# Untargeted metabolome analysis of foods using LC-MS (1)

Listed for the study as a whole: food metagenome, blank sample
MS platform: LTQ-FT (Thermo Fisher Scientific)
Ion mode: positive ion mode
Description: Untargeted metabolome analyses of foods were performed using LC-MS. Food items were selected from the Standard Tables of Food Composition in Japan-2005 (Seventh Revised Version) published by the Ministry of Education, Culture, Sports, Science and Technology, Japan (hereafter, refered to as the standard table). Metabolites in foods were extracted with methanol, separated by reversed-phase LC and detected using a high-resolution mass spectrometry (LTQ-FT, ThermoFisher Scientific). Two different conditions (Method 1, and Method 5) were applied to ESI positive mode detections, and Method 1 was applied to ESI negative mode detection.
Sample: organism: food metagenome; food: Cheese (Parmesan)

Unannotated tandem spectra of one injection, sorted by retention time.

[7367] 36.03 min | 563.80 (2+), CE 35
555.093 100
864.526 23
846.553 15
263.094 12
865.534 8
641.480 6
499.589 5
847.650 5
546.155 4
481.473 4

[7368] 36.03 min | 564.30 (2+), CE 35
555.128 100
864.552 20
846.551 12
263.145 9
555.967 8
865.562 7
847.487 6
696.729 5
641.471 4
756.402 3

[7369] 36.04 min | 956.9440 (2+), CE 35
1892.846 100
1861.820 17
1908.573 10
1881.389 9
1887.351 8
1841.525 7
1849.136 7
1767.268 7
1873.589 6
1876.247 6

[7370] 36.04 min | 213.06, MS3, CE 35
116.000 100
69.958 26

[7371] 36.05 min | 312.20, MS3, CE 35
197.075 100
213.099 46
169.118 14

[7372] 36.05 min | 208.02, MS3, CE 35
135.955 100
120.981 2

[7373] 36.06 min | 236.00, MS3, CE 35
208.078 100
164.013 3

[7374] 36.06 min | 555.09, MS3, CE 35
263.169 100
546.163 35
481.317 26
531.965 21
468.260 16
364.383 15
482.003 15
353.092 14
382.441 14
536.977 13

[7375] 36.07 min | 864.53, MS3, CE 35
846.576 100
621.583 10
709.541 7
733.530 6
829.530 5
847.419 4
719.558 4
779.544 4
731.909 4
595.960 3

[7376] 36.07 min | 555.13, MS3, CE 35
263.137 100
546.378 82
353.289 27
382.328 27
481.732 25
468.015 25
532.056 22
513.531 18
401.290 15
364.362 15

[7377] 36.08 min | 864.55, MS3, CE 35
846.489 100
709.475 15
836.636 12
847.568 12
828.694 6
736.769 6
622.892 6
621.493 5
818.482 5
733.577 4

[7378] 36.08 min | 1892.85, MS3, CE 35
1811.424 100
1849.931 63
1868.357 55
1876.197 41
1883.239 38
1838.476 23
1795.800 21
1877.183 12
1880.186 10
1836.141 8

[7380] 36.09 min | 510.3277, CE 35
213.123 100
312.245 22
395.276 7

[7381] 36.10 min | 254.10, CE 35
207.988 100
235.923 69
182.117 4

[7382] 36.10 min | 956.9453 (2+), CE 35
1914.136 100
1889.378 26
1901.476 24
1814.991 12
1856.998 9
1907.687 5
1883.869 3
1459.471 3
1854.557 3
1850.578 3

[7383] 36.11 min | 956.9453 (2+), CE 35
811.346 100
1459.653 97
1168.728 87
1330.660 83
1904.758 72
965.579 69
665.584 44
730.282 39
1679.401 37
291.993 36

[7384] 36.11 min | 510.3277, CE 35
213.110 100
214.100 51
312.188 19
313.147 16
396.298 3
474.831 2

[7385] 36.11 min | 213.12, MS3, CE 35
115.969 100
69.996 19

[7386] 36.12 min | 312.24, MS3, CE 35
197.094 100
213.237 39
168.925 18
126.028 2

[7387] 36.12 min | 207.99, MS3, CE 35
135.950 100

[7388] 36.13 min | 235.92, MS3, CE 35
208.057 100
163.999 4

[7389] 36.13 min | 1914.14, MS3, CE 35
1874.606 100
1889.140 95
1903.499 66
1863.901 60
1906.261 17
1879.689 15
1883.104 13
1830.764 12
1900.604 11
1909.435 10

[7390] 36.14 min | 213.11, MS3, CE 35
116.013 100
69.935 38

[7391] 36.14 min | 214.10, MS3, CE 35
116.074 100
117.010 85
70.942 20
70.244 18
168.093 6

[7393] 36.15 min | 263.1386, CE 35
115.923 100
119.943 23
246.174 6

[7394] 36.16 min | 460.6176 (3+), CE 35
405.980 100
626.687 23
810.600 22
550.407 17
570.498 14
553.437 12
552.529 11
263.323 11
713.511 10
811.613 8

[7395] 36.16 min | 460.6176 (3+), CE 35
405.843 100
406.484 54
550.429 29
570.512 25
810.569 25
627.176 22
553.520 21
407.506 16
713.453 16
626.420 16

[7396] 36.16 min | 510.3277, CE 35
213.135 100
214.168 26
312.211 18
313.284 7
395.186 4

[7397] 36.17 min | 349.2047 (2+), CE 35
540.341 100
523.385 58
340.900 48
158.007 41
485.398 33
524.418 13
541.387 12
486.524 8
196.014 8
213.034 5

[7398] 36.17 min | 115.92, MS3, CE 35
69.952 100

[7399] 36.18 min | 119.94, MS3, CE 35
93.236 100

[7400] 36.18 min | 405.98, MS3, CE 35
233.180 100
261.074 89
349.323 35
340.381 23
383.176 10
357.246 6
392.985 6
234.183 5
295.362 5
360.497 4

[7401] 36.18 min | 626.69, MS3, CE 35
442.443 100
443.501 32
311.148 29
424.284 16
462.457 13
570.578 12
341.582 12
210.290 11
369.469 11
575.937 10

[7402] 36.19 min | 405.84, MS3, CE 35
233.099 100
261.054 79
349.343 38
340.247 38
262.173 16
326.336 16
234.110 12
376.633 12
360.291 11
295.218 11

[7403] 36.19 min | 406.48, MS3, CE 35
261.101 100
233.167 77
340.364 24
349.189 21
234.076 13
392.826 13
350.116 13
396.909 11
382.922 9
259.027 9

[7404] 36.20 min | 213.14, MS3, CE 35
116.005 100
69.986 14

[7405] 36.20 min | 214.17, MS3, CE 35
115.986 100
117.035 83
69.972 37
70.998 31

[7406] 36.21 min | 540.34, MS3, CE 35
523.349 100
505.361 6

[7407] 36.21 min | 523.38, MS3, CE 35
505.361 100
506.337 47
426.367 40
478.497 34
462.550 33
477.378 32
396.311 28
363.280 12
460.191 11
495.430 10

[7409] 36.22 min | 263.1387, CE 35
115.903 100
120.008 23
246.136 7

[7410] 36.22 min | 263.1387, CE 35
165.979 100
219.134 8
247.078 7
116.037 4
116.960 4
119.984 2

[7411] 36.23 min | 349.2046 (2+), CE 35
540.345 100
340.873 55
523.373 55
158.056 41
485.351 37
524.346 15
541.412 14
372.303 9
196.091 8
213.060 7

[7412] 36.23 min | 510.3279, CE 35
213.089 100
214.202 23
312.172 18
313.158 9
395.217 5

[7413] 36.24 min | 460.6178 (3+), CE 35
405.937 100
626.613 26
810.531 24
550.482 21
553.553 19
407.510 17
570.503 14
415.932 11
811.665 10
713.654 10

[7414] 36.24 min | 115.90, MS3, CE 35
69.940 100

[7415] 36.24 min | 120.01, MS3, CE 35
55.918 100
92.788 99

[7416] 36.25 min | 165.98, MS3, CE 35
119.959 100
148.976 9

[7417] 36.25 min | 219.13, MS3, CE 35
120.007 100
72.104 2

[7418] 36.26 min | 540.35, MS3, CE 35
523.391 100
505.410 5

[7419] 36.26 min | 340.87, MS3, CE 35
196.140 100
309.298 14
244.257 9
168.204 4
233.830 4
332.362 4
197.218 2
169.314 2

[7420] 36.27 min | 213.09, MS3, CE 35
115.939 100
69.884 25

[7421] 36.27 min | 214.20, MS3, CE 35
116.926 100
115.999 95
70.910 16
69.802 14

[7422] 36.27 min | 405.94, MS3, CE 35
233.130 100
261.110 84
382.964 49
340.296 21
349.285 17
326.185 14
326.823 9
360.181 9
262.236 8
357.094 6

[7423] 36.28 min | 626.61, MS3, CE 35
442.307 100
329.364 22
504.881 21
380.888 17
343.525 16
451.471 16
407.302 12
341.684 10
424.349 9
414.347 9

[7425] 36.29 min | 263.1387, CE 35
116.008 100
119.958 19
246.169 6

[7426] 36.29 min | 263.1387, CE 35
166.112 100
219.120 7
247.052 7
236.730 3
115.975 3

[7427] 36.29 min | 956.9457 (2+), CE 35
1909.392 100
1905.902 32
1911.161 25
916.645 11
1906.563 11
1773.399 11
1084.866 9
1162.975 8
1876.459 8
1887.272 7

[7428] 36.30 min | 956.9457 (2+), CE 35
1900.374 100
1330.733 96
965.523 95
1168.859 87
811.301 82
1621.717 69
1459.877 68
665.627 43
1913.184 42
730.184 38

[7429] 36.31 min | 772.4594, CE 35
748.230 100
266.869 57
551.298 54
510.504 35
755.492 26
641.309 21
519.479 19
302.132 18
530.518 10
465.426 8

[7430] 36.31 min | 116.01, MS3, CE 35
69.965 100

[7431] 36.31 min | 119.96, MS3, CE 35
103.121 100

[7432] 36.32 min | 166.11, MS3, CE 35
119.953 100
148.981 12

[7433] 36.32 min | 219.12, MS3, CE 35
120.045 100
71.959 18
190.972 3

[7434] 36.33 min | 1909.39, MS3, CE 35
1896.488 100
1903.577 68
1853.252 65
1869.780 39
1905.301 35
1907.167 30
1889.812 22
1867.985 21
1818.810 20
1902.426 17

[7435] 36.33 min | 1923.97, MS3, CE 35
1892.874 100
1843.771 75
1908.083 50
1913.579 41
1889.527 41
1869.689 28
1905.064 27
1833.982 24
1865.577 18
1809.593 17

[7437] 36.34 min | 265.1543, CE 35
166.010 100
247.069 6
219.209 6
236.751 3

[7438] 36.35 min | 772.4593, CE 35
744.077 100
742.360 96
748.056 62
751.189 55
739.406 51
758.491 42
551.329 36
680.217 36
748.875 32
677.368 19

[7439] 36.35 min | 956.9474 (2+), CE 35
1168.678 100
1330.651 84
1870.968 76
811.358 44
1868.076 40
1459.420 31
730.243 29
1893.405 29
665.569 28
584.961 28

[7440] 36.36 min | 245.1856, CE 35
199.100 100
85.897 67
227.018 56
132.015 25

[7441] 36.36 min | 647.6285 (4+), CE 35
587.916 100
810.544 29
406.078 22
881.800 21
880.943 19
778.165 12
811.533 12
1989.344 11
550.313 9
1985.717 9

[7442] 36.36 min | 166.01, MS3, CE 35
119.949 100
148.962 9

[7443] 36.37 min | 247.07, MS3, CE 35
219.020 100
230.242 15
202.971 5

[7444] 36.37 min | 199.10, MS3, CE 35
85.990 100
114.037 12
170.629 11

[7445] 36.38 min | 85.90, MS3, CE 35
77.159 100

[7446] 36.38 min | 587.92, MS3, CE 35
547.829 100
544.309 93
578.835 85
539.465 69
525.619 45
554.752 27
389.329 26
390.179 26
517.002 26
427.148 24

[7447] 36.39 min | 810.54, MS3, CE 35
793.656 100
516.458 84
697.534 84
474.812 45
260.948 35
679.274 28
651.869 26
792.781 23
499.526 22
634.574 20

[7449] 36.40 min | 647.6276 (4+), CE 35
587.947 100
881.267 47
810.576 37
778.260 21
405.862 18
1953.811 14
1985.156 13
811.566 12
882.282 9
1985.912 9

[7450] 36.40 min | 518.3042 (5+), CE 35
587.731 100
405.844 70
441.264 69
506.293 65
1912.161 64
434.220 62
1935.284 53
465.659 50
1997.358 45
501.519 43

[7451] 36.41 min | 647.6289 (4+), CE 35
587.982 100
810.575 37
406.001 30
881.012 25
881.685 24
1978.151 18
1953.996 15
1979.490 13
811.565 12
778.318 12

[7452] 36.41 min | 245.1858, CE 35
199.071 100
86.005 67
226.986 54
132.001 24

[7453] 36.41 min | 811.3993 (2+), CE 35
965.560 100
1168.757 95
1330.409 95
730.261 42
995.991 36
793.369 33
517.316 30
584.612 29
665.167 27
549.070 24

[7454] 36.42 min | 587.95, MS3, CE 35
578.631 100
544.122 61
548.136 40
483.901 36
538.718 35
575.902 31
516.799 30
547.441 29
525.413 27
554.623 25

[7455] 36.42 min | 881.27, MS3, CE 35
863.397 100
872.604 91
760.458 82
745.413 66
667.812 56
664.866 55
763.157 51
757.159 46
815.377 45
864.220 36

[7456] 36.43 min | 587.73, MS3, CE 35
547.848 100
544.576 85
579.019 68
539.233 64
483.392 62
575.924 43
578.258 43
554.809 41
524.895 37
569.481 37

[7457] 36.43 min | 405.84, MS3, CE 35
233.137 100
261.190 82
349.318 25
340.728 23
326.451 17
382.883 13
376.312 10
360.548 8
383.542 6
342.061 6

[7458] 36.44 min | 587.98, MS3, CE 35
578.633 100
550.483 48
547.491 48
543.966 35
525.149 34
548.188 32
538.991 30
389.726 29
579.240 29
517.208 28

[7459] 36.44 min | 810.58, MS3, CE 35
697.435 100
516.471 70
793.608 47
473.279 42
662.430 28
474.515 25
679.385 23
499.354 18
634.482 18
792.327 16

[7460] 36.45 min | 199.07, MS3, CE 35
85.936 100
114.017 14
170.569 5
130.998 2

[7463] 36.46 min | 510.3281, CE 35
213.144 100
312.235 17
395.216 6
197.111 2

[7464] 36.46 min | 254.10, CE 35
208.035 100
235.926 75
182.032 4

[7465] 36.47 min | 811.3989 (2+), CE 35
965.623 100
1330.596 46
1168.652 41
657.150 38
730.391 25
793.914 16
802.172 15
909.326 13
770.921 12
721.361 11

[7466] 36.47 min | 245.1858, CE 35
199.115 100
85.964 66
227.071 52
132.016 32

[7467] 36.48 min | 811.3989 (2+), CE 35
965.530 100
1168.538 60
1330.640 52
730.253 44
657.248 26
584.766 25
665.751 20
721.427 10
495.216 10
274.114 8

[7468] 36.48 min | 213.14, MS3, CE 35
115.999 100
69.935 37

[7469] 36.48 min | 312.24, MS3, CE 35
197.024 100
213.199 25
169.134 12
116.175 8

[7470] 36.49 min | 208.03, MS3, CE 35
135.946 100

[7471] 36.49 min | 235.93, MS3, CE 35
208.094 100
164.118 3

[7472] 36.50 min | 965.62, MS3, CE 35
947.758 100
751.709 36
408.382 36
541.427 29
366.092 22
733.125 20
688.741 18
527.163 13
715.988 7

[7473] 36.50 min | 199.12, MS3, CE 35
85.992 100
113.987 21
131.007 4
93.428 2

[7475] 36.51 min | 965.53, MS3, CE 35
751.530 100
733.429 65
947.666 36
689.467 21
852.757 20
650.610 19
537.453 18
723.499 14
734.577 13
755.616 11
